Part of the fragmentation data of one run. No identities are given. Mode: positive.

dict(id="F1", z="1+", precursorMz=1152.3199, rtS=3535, mz=[1117.2593, 1116.2560, 432.1209, 357.0065, 431.1487, 355.9907, 429.1289, 430.0959, 358.0930, 355.1207, 343.0327, 507.1359, 282.9765, 359.0214, 342.1335], intensity=[100, 25, 15, 15, 14, 12, 11, 9, 7, 7, 7, 6, 5, 5, 4])

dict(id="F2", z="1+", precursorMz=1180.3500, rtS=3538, mz=[1117.0963, 431.2378, 432.0307, 357.0906, 358.1767, 355.1132, 355.9989, 359.1501, 282.8215, 430.1896, 281.0457, 1101.1432, 267.0175, 506.1392, 445.7625, 447.0970, 1162.6981, 268.9883], intensity=[100, 48, 31, 30, 27, 22, 20, 20, 19, 18, 15, 15, 14, 13, 13, 12, 12, 12])

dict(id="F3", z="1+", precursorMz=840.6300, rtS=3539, mz=[655.6424, 183.9999, 185.0032, 185.9715, 782.6213, 781.7108, 780.6777, 654.7833], intensity=[100, 55, 15, 4, 3, 3, 2, 2])

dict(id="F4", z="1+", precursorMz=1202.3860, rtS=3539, mz=[1185.9767, 1189.5026, 1185.2109, 1157.3210, 1143.4819, 650.1856, 798.6854, 807.9460, 1168.1917, 1056.2289, 1041.8232, 890.0601, 463.4210, 1171.1976, 600.4454, 916.2753, 1186.7910, 431.3143], intensity=[100, 76, 62, 53, 38, 32, 30, 29, 27, 24, 23, 21, 20, 20, 20, 19, 19, 19])

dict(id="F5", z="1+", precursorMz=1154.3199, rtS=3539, mz=[1139.2833, 761.5303, 108.8830, 943.4935, 337.2788, 301.8496, 613.5366, 723.3365, 1034.9948, 106.8580, 476.4470, 1019.5501, 258.9606, 374.3299, 980.4297], intensity=[100, 82, 78, 77, 75, 75, 73, 72, 72, 72, 71, 71, 70, 69, 67])

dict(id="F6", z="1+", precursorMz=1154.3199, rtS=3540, mz=[1154.3198, 1119.3469], intensity=[100, 1])

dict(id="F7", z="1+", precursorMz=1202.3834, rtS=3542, mz=[1183.9382, 1142.3518, 782.7594, 1172.6058, 1143.2850, 1139.2026, 1157.5295, 861.6533, 721.9107, 860.6008, 789.1118, 893.9065, 831.5212, 812.6620, 781.8495, 819.1100, 769.1780, 1185.4324], intensity=[100, 69, 62, 50, 48, 44, 33, 33, 31, 31, 31, 31, 30, 29, 27, 25, 25, 25])

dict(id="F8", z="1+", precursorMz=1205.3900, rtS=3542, mz=[812.7904, 1188.1285, 1187.3904, 1039.3226, 828.0872, 834.8253, 1145.2141, 326.9942, 835.7837, 947.9080, 1062.8094, 741.6135, 1116.7241, 1146.1876, 699.2015, 1091.4570, 831.6941, 854.2065], intensity=[100, 73, 71, 70, 64, 57, 52, 50, 46, 46, 46, 44, 44, 43, 38, 38, 37, 37])

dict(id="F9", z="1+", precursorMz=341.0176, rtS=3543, mz=[341.0178, 324.9867, 91.0574], intensity=[100, 69, 2])

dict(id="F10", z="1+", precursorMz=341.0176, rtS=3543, mz=[324.9964, 323.2632, 267.0799, 281.2900, 295.3402, 285.3225, 325.8558], intensity=[100, 11, 5, 4, 4, 4, 3])

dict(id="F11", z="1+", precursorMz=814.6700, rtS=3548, mz=[184.0413, 629.6132, 185.0390, 186.0469, 796.7693, 771.5808, 673.6947, 756.6351, 795.9767, 628.6719, 755.7554], intensity=[100, 79, 25, 17, 16, 13, 12, 5, 4, 3, 3])

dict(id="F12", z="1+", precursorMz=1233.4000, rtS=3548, mz=[1215.3014, 1132.4508, 879.5977, 1204.3243, 930.8590, 834.6489, 1187.3038, 871.5776, 1110.1763, 1130.8719, 906.2889, 972.2915, 977.7318, 769.6206, 1049.7338, 918.6451, 1216.2269, 1186.3833], intensity=[100, 97, 76, 69, 63, 48, 46, 45, 41, 37, 36, 33, 33, 32, 31, 30, 29, 27])

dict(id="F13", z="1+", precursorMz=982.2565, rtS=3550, mz=[355.0663, 371.0596, 445.1635, 281.0293, 429.1418, 341.0074, 519.2145, 266.9994, 503.1668, 251.0138, 371.7309, 297.1369, 964.0287, 325.0539, 415.1252, 248.9641, 835.6873, 505.0761], intensity=[100, 80, 76, 68, 47, 46, 28, 24, 18, 10, 10, 10, 9, 8, 8, 8, 7, 7])

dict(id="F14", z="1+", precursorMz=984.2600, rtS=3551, mz=[371.1074, 355.1430, 445.2362, 447.2060, 281.1150, 373.1778, 429.0632, 372.0730, 520.3943, 341.0525, 446.2639, 356.2141, 357.1812, 267.0948, 431.2153, 966.1472, 342.0551, 283.2059], intensity=[100, 72, 66, 50, 49, 48, 47, 38, 38, 35, 34, 33, 32, 30, 27, 26, 20, 18])

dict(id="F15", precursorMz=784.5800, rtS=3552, mz=[725.5482, 724.8738, 601.5763, 309.2253, 726.3965, 183.9982, 643.6255], intensity=[100, 20, 15, 10, 5, 4, 2])

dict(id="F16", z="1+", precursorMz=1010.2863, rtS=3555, mz=[355.1223, 445.0883, 991.9554, 992.8821, 371.1440, 341.0750, 803.2427, 934.6415, 429.1357, 267.0231, 704.5243, 922.8027, 728.4625, 950.3737, 993.9414, 506.3313, 280.9763, 705.5082], intensity=[100, 95, 92, 88, 87, 79, 77, 71, 64, 61, 58, 50, 44, 43, 40, 40, 38, 38])

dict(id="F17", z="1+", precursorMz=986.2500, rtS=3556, mz=[447.1187, 357.0608, 355.0948, 373.0608, 371.1818, 372.0590, 356.0735, 968.8829, 433.1912, 448.1455, 446.2694, 431.1096, 782.7848, 283.1054, 430.0489, 445.0616, 340.9478, 967.7302], intensity=[100, 91, 73, 67, 65, 64, 56, 55, 52, 46, 46, 45, 43, 38, 38, 32, 28, 28])

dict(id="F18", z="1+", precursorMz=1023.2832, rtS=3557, mz=[861.6844, 1005.9407, 860.7390, 1004.8448, 934.7855, 963.8925, 938.6050, 839.7004, 801.9121, 950.5309, 802.6365, 877.5179, 978.8107, 697.5275, 692.6788, 562.3595, 778.1141, 709.7389], intensity=[100, 92, 92, 84, 72, 66, 52, 46, 40, 39, 34, 33, 31, 31, 31, 29, 29, 28])

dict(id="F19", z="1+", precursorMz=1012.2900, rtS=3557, mz=[956.6313, 955.5585, 994.0714, 994.9060, 445.2035, 954.8655, 952.5096, 900.4518, 446.1590, 782.7994, 1002.7379, 349.1377, 297.2039, 416.1544, 355.0846, 371.0511, 447.1049, 899.5605], intensity=[100, 22, 20, 14, 11, 10, 10, 7, 7, 6, 5, 5, 5, 5, 5, 5, 5, 4])

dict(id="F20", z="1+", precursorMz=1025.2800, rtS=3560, mz=[1007.8644, 1006.8743, 810.7130, 952.0153, 774.6528, 880.7938, 833.8226, 931.1420, 994.1636, 936.7721, 825.7377, 965.8351, 430.1550, 665.6313, 716.0023, 952.7996, 910.8210, 935.8131], intensity=[100, 79, 36, 30, 29, 26, 25, 23, 23, 20, 20, 19, 19, 18, 17, 16, 16, 16])

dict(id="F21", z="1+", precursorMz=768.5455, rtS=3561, mz=[627.5607, 709.5321, 725.5518, 708.6536, 710.2399, 183.9980, 628.4115], intensity=[100, 66, 17, 4, 3, 3, 2])

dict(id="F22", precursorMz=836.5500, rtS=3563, mz=[776.6456, 651.6155, 777.6218, 775.6842, 184.0519, 652.6089, 653.6549, 650.7572, 749.6340], intensity=[100, 80, 33, 11, 9, 8, 3, 3, 2])

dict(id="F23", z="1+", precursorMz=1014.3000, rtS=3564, mz=[965.4181, 431.1464, 355.0808, 505.2105, 958.6831, 954.3361, 430.1957, 593.5659, 839.9451, 810.7169, 996.1498, 446.4189, 503.3326, 979.2491, 997.1382, 325.0900, 283.3063, 898.7273], intensity=[100, 79, 46, 45, 32, 27, 21, 18, 18, 17, 17, 16, 16, 16, 15, 15, 14, 13])

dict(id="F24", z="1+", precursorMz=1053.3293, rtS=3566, mz=[1035.8916, 1034.9861, 714.2661, 845.7827, 1009.9979, 772.3151, 780.8788, 311.3306, 993.8782, 786.1702, 991.9128, 994.9089, 1006.9675, 773.7920, 415.1971, 811.7396, 598.6871, 854.1791], intensity=[100, 79, 78, 51, 44, 41, 36, 36, 33, 33, 32, 31, 28, 27, 27, 26, 24, 22])

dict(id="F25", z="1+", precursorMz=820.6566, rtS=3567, mz=[679.6097, 184.0342, 761.5920, 762.7333, 777.6224, 820.6515, 760.6908, 802.7053, 635.6512, 803.6949, 776.7184, 678.8461, 757.8080, 778.6512, 680.5496, 775.8708, 697.6018, 811.7843], intensity=[100, 85, 77, 65, 61, 58, 34, 27, 23, 11, 10, 9, 9, 8, 7, 6, 6, 6])

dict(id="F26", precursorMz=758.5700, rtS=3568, mz=[183.9883, 699.5190, 698.5334, 617.6288, 503.0019, 281.0082, 429.0677, 740.7869, 575.5494, 574.5612, 697.6019, 700.2704, 355.0836, 660.6935, 740.0406], intensity=[100, 45, 35, 19, 11, 9, 5, 5, 5, 4, 4, 3, 2, 2, 2])

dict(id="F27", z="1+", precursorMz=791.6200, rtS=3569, mz=[184.0733, 185.0769, 186.0777, 650.5187, 164.0082, 124.9999, 120.9661, 628.5363, 187.0812], intensity=[100, 28, 19, 10, 6, 3, 3, 3, 2])

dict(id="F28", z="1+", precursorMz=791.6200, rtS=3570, mz=[183.9609, 184.9427, 748.4857, 650.5588, 185.9678, 732.6384, 649.5295, 747.5430, 186.9481, 606.5875, 773.6808, 506.2933, 731.6248], intensity=[100, 38, 22, 21, 21, 6, 4, 3, 3, 3, 3, 2, 2])

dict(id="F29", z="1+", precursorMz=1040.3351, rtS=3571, mz=[429.0707, 503.0696, 355.0605, 963.2035, 281.0390, 341.0811, 445.1729, 371.0373, 977.4027, 519.2135, 961.9226, 324.9978, 266.8862, 359.0322, 429.7818, 1022.9033, 593.1481, 725.1475], intensity=[100, 84, 71, 45, 35, 22, 22, 21, 20, 11, 9, 6, 5, 4, 4, 3, 3, 3])

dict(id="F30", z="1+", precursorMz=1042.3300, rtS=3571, mz=[429.1098, 965.1564, 431.1489, 503.0664, 430.2031, 355.1714, 504.1415, 505.2269, 343.0012, 447.1287, 963.9269, 281.1585, 283.0627, 371.2170, 979.4144, 356.1313, 282.0871, 667.4896], intensity=[100, 90, 69, 68, 67, 64, 57, 51, 29, 29, 28, 27, 26, 26, 25, 21, 20, 16])

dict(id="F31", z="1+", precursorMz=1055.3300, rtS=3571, mz=[433.4460, 356.0495, 1037.9585, 503.2814, 281.9661, 970.5630, 797.7135, 355.0858, 505.3539, 992.7021, 565.2911, 296.1514, 652.3865], intensity=[100, 22, 20, 19, 16, 15, 13, 12, 11, 11, 9, 8, 4])

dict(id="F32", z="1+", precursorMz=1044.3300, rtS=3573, mz=[431.2131, 967.3602, 342.1312, 429.1265, 504.1812, 355.1886, 966.6663, 503.2342, 507.0751, 432.1587, 430.1801, 282.1491, 356.1725, 506.3007, 358.0798, 447.0689, 728.0018, 372.1769], intensity=[100, 70, 65, 62, 54, 53, 48, 39, 37, 34, 29, 27, 25, 25, 24, 24, 23, 23])

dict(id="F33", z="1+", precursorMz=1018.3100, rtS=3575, mz=[1018.2841, 1017.3312], intensity=[100, 24])

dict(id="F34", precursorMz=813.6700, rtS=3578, mz=[184.0432, 753.6215, 185.0092, 754.5837, 795.7100, 628.5608, 629.5913, 752.6873, 794.7756, 186.0070, 796.3494], intensity=[100, 29, 19, 16, 14, 9, 5, 5, 5, 4, 2])

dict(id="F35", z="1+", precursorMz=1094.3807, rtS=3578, mz=[1060.0034, 927.6158, 1014.9799, 1078.2255, 1045.0038, 964.2510, 709.7453, 967.7539, 1006.0386, 765.5039, 713.6212, 757.5067, 834.6677, 1006.9933, 752.5378, 1034.8585, 1037.9081, 1050.2675], intensity=[100, 88, 56, 51, 48, 43, 40, 40, 39, 39, 37, 36, 35, 35, 35, 34, 33, 33])

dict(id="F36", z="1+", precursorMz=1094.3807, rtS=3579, mz=[1076.4447, 1077.1101, 893.4977, 606.8882, 1033.8414, 1058.9498, 898.4893, 425.1617, 954.7081, 829.7810, 771.5309, 801.1404, 787.1394, 882.0168, 1022.8207, 1062.7437, 990.5747, 911.6534], intensity=[100, 89, 61, 57, 55, 55, 50, 50, 48, 46, 44, 43, 39, 30, 30, 30, 30, 30])

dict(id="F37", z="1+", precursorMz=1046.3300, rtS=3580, mz=[969.1322, 506.2412, 983.3251, 507.0283, 357.0949, 431.1254, 433.0767, 432.0822, 505.0411, 435.0224, 345.2000, 340.9590, 430.2289, 1027.8826, 967.7822, 220.9940, 356.1401, 373.0646], intensity=[100, 38, 37, 37, 28, 23, 22, 21, 20, 17, 17, 17, 15, 14, 14, 14, 13, 13])

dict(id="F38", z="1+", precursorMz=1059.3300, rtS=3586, mz=[1040.8754, 1041.9071, 998.6202, 1014.3014, 959.9128, 971.7582, 782.2144, 981.2389, 999.8157, 965.9124, 950.1415, 1043.1617, 977.5521, 744.7092, 905.7339, 358.1332, 996.9293, 1010.7174], intensity=[100, 77, 40, 33, 24, 23, 19, 18, 18, 18, 17, 16, 16, 15, 15, 15, 15, 15])

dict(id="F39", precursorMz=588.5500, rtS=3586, mz=[570.5308, 553.5547, 262.1933, 571.5032, 314.3009, 315.2381, 313.2548, 558.5801, 525.4056, 528.3210, 280.3486, 552.4451, 543.3436, 572.2919, 326.3387, 507.3327, 250.2208, 529.3427], intensity=[100, 63, 60, 51, 35, 26, 19, 15, 7, 5, 5, 5, 4, 3, 3, 3, 3, 2])

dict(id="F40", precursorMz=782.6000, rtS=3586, mz=[184.0730, 390.3084, 146.9817, 391.3114, 389.3047, 599.5577, 599.5043, 577.5178, 598.5526, 393.2957, 295.3185, 95.0855, 294.3151, 121.1012, 392.2916, 124.9998, 394.2978, 93.0700], intensity=[100, 26, 21, 18, 15, 12, 9, 7, 7, 6, 6, 5, 4, 4, 4, 3, 3, 3])

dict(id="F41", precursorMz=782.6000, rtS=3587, mz=[723.5730, 641.6123, 393.2898, 392.3093, 722.6151, 394.2932, 390.3298, 764.6320, 391.3442, 389.3127, 184.0398, 599.5593, 763.6395, 642.3359, 365.3013, 739.5670], intensity=[100, 99, 86, 63, 49, 45, 36, 29, 22, 18, 15, 11, 7, 4, 3, 2])

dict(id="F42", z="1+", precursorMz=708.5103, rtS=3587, mz=[551.3275, 495.2654, 607.3903, 184.0731, 663.4521, 439.2025, 185.0768], intensity=[100, 76, 57, 14, 11, 6, 4])

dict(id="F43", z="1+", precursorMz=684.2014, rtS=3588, mz=[359.0285, 341.0179, 355.0698, 221.0842, 429.0886, 149.0448, 225.0428, 285.0096, 239.0947, 299.0618, 281.0511, 400.9846, 167.0553, 418.9952, 223.0634, 475.0034, 266.9986, 207.0319], intensity=[100, 68, 61, 37, 35, 31, 31, 24, 18, 16, 13, 12, 7, 7, 6, 6, 3, 3])

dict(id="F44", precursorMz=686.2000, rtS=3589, mz=[361.0260, 431.0868, 359.0284, 357.0676, 355.0696, 341.0177, 343.0159, 221.0841, 360.0290, 429.0883, 149.0449, 356.0705, 225.0427, 342.0183, 430.0893, 239.0944, 223.0799, 299.0615], intensity=[100, 93, 88, 82, 73, 67, 65, 53, 53, 45, 45, 41, 39, 33, 32, 29, 21, 20])

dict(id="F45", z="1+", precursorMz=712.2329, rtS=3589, mz=[266.2841, 294.3154, 355.0686, 359.0257, 415.0374, 299.0624, 281.0515, 341.0143, 439.3051, 184.0735, 698.1655, 149.9623], intensity=[100, 26, 6, 5, 4, 4, 3, 3, 3, 2, 2, 2])

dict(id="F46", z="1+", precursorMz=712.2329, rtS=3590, mz=[266.2750, 593.0815, 429.0777, 294.1885, 694.5498, 439.3607, 667.5273, 551.5347, 695.3458, 503.0759, 371.1842, 355.1747, 693.7113, 591.5312, 653.7238, 280.9498, 297.0481, 666.7158], intensity=[100, 97, 53, 39, 35, 32, 29, 24, 22, 21, 17, 15, 13, 10, 10, 10, 8, 8])

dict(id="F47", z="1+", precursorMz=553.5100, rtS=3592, mz=[239.1568, 240.1520, 241.1480, 123.0379, 137.0113, 222.1741, 221.1567, 151.1154, 125.1387, 165.0959, 124.0391], intensity=[100, 100, 17, 11, 11, 11, 10, 6, 6, 5, 5])

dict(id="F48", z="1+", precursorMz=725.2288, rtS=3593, mz=[601.5250, 364.3077, 365.2982, 681.5577, 666.5084, 627.5302, 600.6511, 682.5657, 579.5646, 707.5571, 361.2908, 680.5609, 362.2784, 706.5470, 441.3502, 679.6631, 624.5048, 386.3154], intensity=[100, 29, 26, 25, 18, 14, 13, 12, 12, 11, 8, 8, 7, 4, 4, 3, 3, 2])

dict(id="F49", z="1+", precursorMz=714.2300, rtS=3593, mz=[431.1648, 696.8674, 595.2325, 429.2392, 695.6897, 325.1733, 237.0782, 589.5962, 311.1207, 430.2560, 697.6547, 633.6058, 222.0556, 309.3565, 268.3113, 594.2791, 625.8055, 355.1435], intensity=[100, 74, 62, 40, 37, 33, 24, 22, 22, 20, 18, 18, 16, 15, 15, 15, 14, 14])

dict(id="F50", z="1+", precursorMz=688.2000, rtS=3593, mz=[361.0260, 343.0157, 357.0676, 149.0448, 362.0261, 363.0243, 360.0293, 221.0841, 359.0329, 431.0858, 223.0803, 225.0432, 344.0164, 345.0143, 287.0063, 433.0849, 358.0678, 227.0396], intensity=[100, 64, 57, 44, 38, 38, 38, 34, 33, 32, 30, 28, 26, 26, 25, 24, 23, 23])

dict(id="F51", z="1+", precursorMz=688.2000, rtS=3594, mz=[431.1472, 433.1128, 432.1229, 430.1151, 357.0798, 429.1515, 343.0659, 359.0894, 358.0732, 344.0700, 356.1039, 342.0953, 355.1002, 345.0465, 341.0977, 671.0255, 433.7566, 223.0522], intensity=[100, 85, 60, 24, 19, 17, 14, 10, 9, 8, 7, 6, 6, 6, 5, 5, 4, 3])

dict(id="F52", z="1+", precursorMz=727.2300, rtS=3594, mz=[683.5800, 684.5132, 602.5065, 709.6973, 629.5879, 603.6244, 364.2671, 708.6066, 667.3036, 668.4695, 365.3340, 586.5674, 415.2615, 580.5844, 607.4580, 414.3376, 628.6591, 433.2550], intensity=[100, 64, 60, 42, 39, 37, 35, 31, 29, 20, 20, 15, 12, 12, 12, 9, 8, 8])

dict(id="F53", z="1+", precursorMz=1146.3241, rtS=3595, mz=[1112.4011, 1111.7966, 429.1567, 430.0835, 356.1060, 503.1900, 355.0569, 341.1163, 504.2045, 371.1838, 1110.4479, 328.1382, 1129.3989, 281.0872, 1065.9604, 577.0204, 521.3259, 445.1758], intensity=[100, 57, 36, 33, 24, 23, 19, 18, 18, 15, 13, 11, 11, 11, 9, 9, 8, 8])

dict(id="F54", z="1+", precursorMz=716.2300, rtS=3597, mz=[378.3186, 575.4783, 364.2882, 698.5192, 353.4380, 697.6973, 184.0511, 653.8391, 431.0277, 609.3622, 339.3115, 284.2590, 618.5435, 433.0508, 425.2928, 679.8973, 432.1527, 516.5077], intensity=[100, 97, 56, 46, 34, 33, 31, 26, 25, 24, 22, 20, 19, 16, 13, 13, 12, 12])

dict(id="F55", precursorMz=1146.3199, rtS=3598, mz=[1111.3474, 429.1016, 355.0141, 503.1234, 1110.6851, 280.9940, 371.0695, 1086.2928, 1128.9246, 577.0485, 324.9846, 687.3327, 984.7836, 1109.8798, 897.9053, 651.1279, 535.3176, 1128.1078], intensity=[100, 66, 22, 22, 19, 19, 13, 13, 12, 10, 8, 7, 7, 7, 6, 6, 6, 6])

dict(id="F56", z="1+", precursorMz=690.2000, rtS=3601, mz=[363.0242, 361.0264, 362.0264, 345.0137, 343.0158, 359.0644, 149.0449, 357.0674, 344.0150, 227.0394, 151.0418, 223.0802, 433.0854, 358.0686, 364.0235, 287.0068, 241.0914, 360.0328], intensity=[100, 90, 64, 62, 59, 56, 48, 48, 44, 40, 39, 38, 37, 36, 34, 28, 24, 23])

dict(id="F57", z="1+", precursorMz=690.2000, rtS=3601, mz=[433.0512, 435.0433, 432.0773, 434.0488, 431.0888, 359.0389, 357.0334, 344.9693, 358.0331, 343.0102, 344.0243, 430.0719, 360.0104, 672.6080, 361.1248, 673.3731, 223.1000, 345.9860], intensity=[100, 47, 45, 44, 39, 17, 13, 11, 10, 10, 7, 6, 6, 4, 4, 4, 3, 3])

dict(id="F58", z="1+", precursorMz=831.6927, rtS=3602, mz=[184.0066, 446.3353, 447.3387, 813.6946, 385.2556, 773.5929, 772.5846, 386.2942, 771.7373, 787.6180, 690.6307, 788.6522, 812.6827], intensity=[100, 27, 25, 18, 6, 5, 5, 5, 4, 3, 2, 2, 2])

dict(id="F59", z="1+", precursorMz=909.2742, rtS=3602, mz=[355.0507, 371.0884, 445.1262, 446.1491, 429.0931, 356.0525, 372.1096, 649.5583, 341.0060, 430.0912, 280.9951, 266.9562, 342.0678, 890.6622, 520.2083, 891.6743, 282.0864, 282.9548], intensity=[100, 86, 82, 80, 73, 68, 60, 59, 54, 51, 38, 37, 35, 27, 25, 23, 17, 16])

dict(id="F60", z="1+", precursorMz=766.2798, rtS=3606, mz=[264.2687, 184.0732, 185.0769, 186.0776, 252.2686, 282.2794, 124.9999, 187.0809, 340.3572, 588.6081], intensity=[100, 96, 24, 18, 13, 11, 6, 3, 2, 2])

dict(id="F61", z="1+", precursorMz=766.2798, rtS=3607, mz=[586.5928, 264.2057, 183.9906, 604.6223, 588.6160, 707.5991, 625.5598, 184.9559, 185.9883, 406.2633, 378.2806, 574.5707, 723.5748, 748.6537, 389.2652, 624.5426], intensity=[100, 58, 33, 32, 15, 13, 12, 11, 8, 7, 5, 4, 3, 3, 3, 2])

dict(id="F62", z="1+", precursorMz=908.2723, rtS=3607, mz=[305.9805, 355.0696, 303.9858, 359.0283, 299.0612, 285.0089, 104.1069, 281.0511, 341.0181, 306.9821, 225.0425, 149.0449, 184.0731, 302.0080, 237.0790, 221.0839, 146.9818, 730.5609], intensity=[100, 38, 36, 23, 20, 19, 19, 14, 14, 13, 12, 11, 11, 10, 9, 7, 7, 6])

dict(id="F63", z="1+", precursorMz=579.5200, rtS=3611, mz=[579.5255, 266.1887, 265.1949, 240.1688, 239.1985, 267.1987, 322.2581, 248.1953, 314.2745, 247.1808, 505.5603, 241.1420, 315.3156, 321.2081, 323.1941, 313.3109, 561.4867, 135.0978], intensity=[100, 16, 13, 8, 7, 7, 4, 4, 4, 3, 3, 3, 3, 2, 2, 2, 2, 2])

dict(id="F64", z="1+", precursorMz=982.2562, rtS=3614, mz=[355.0592, 371.1096, 445.1206, 429.0859, 341.0390, 280.9973, 266.9564, 519.2275, 503.1812, 325.0704, 297.0880, 433.3810, 415.0848, 264.9713, 250.9620, 593.3510, 248.9320, 964.2197], intensity=[100, 96, 95, 56, 54, 48, 31, 27, 15, 11, 10, 7, 7, 7, 6, 6, 6, 5])

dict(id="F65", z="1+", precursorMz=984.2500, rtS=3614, mz=[355.0432, 371.2171, 445.2141, 373.1434, 341.0477, 429.1562, 372.1182, 281.0291, 356.1080, 430.1179, 446.1743, 447.1388, 521.2756, 267.0018, 343.1203, 357.2569, 431.2707, 299.2007], intensity=[100, 89, 78, 66, 53, 50, 46, 46, 42, 41, 40, 37, 34, 31, 25, 24, 22, 21])

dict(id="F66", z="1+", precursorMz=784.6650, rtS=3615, mz=[146.9816, 184.0730, 601.5150, 579.5336, 725.5048, 441.2373, 264.2685, 185.0766, 95.0856], intensity=[100, 57, 55, 47, 16, 4, 3, 3, 3])

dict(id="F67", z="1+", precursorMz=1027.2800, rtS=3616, mz=[1009.0964, 967.5361, 745.6213, 811.7697, 955.7638, 746.5338, 770.2078, 625.6055, 988.8147, 1010.0369, 703.6991, 671.7979, 355.0469, 950.3850, 391.0376, 911.8854, 782.7811, 643.7641], intensity=[100, 83, 80, 72, 57, 53, 44, 43, 43, 43, 42, 41, 35, 34, 34, 34, 31, 31])

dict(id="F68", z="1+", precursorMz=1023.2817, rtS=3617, mz=[1005.0251, 726.1891, 860.7000, 705.5421, 837.7311, 1005.8469, 953.6769, 828.1038, 597.2040, 417.3578, 785.6997, 989.9095, 687.6398, 806.7028, 876.2113, 732.9042, 887.8804, 295.0559], intensity=[100, 68, 46, 36, 31, 31, 30, 29, 29, 29, 28, 27, 26, 26, 25, 25, 22, 21])

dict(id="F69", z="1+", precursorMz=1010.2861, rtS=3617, mz=[445.0989, 355.0163, 371.0165, 429.1889, 280.9762, 341.0043, 519.0941, 267.0233, 433.3065, 992.1879, 728.5117, 434.2952, 727.5643, 521.1964, 697.0568, 803.7773, 949.9178, 250.9255], intensity=[100, 85, 78, 46, 46, 39, 29, 27, 24, 20, 19, 17, 14, 13, 12, 11, 10, 10])

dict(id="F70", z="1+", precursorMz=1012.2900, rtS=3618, mz=[355.0653, 371.0484, 280.9113, 963.3059, 373.2506, 994.2643, 342.9641, 445.3398, 431.0740, 730.4727, 521.3176, 519.1981, 446.1541, 356.1584, 520.3477, 429.1044, 522.2644, 341.0609], intensity=[100, 84, 72, 52, 42, 42, 37, 36, 34, 34, 30, 30, 29, 27, 27, 25, 24, 24])

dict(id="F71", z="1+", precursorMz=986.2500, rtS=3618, mz=[373.1013, 357.1422, 447.2075, 280.9857, 283.0723, 431.1894, 343.0528, 449.1557, 372.0341, 448.1831, 371.1230, 355.1268, 446.1246, 356.0684, 341.0833, 432.1841, 445.1848, 374.0998], intensity=[100, 94, 80, 73, 68, 67, 59, 57, 57, 53, 52, 50, 45, 44, 36, 36, 34, 34])

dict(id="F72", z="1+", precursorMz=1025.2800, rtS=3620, mz=[967.9132, 1008.0902, 670.9686, 1006.7668, 715.1453, 789.9877, 196.0707, 851.8091, 798.5746, 839.0563, 981.4060, 449.3354, 503.1910, 552.5216, 640.6193, 991.9669, 533.6777, 697.6719], intensity=[100, 99, 77, 57, 46, 42, 38, 37, 33, 31, 31, 30, 26, 24, 19, 19, 16, 10])

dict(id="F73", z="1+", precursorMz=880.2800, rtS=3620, mz=[237.0789, 238.0795, 239.0758, 311.0982, 163.0603, 223.0636, 313.0955], intensity=[100, 24, 21, 6, 4, 3, 2])

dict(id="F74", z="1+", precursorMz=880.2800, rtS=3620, mz=[831.2529, 237.0309, 830.3058, 238.0216, 239.0443, 609.2527], intensity=[100, 12, 11, 4, 4, 3])

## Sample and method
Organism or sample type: Mus musculus
MS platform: LTQ Orbitrap Velos
This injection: time: 2 days; material: lung; method: lipidomics LC-MS/MS positive mode, LTQ Orbitrap Velos
Dataset: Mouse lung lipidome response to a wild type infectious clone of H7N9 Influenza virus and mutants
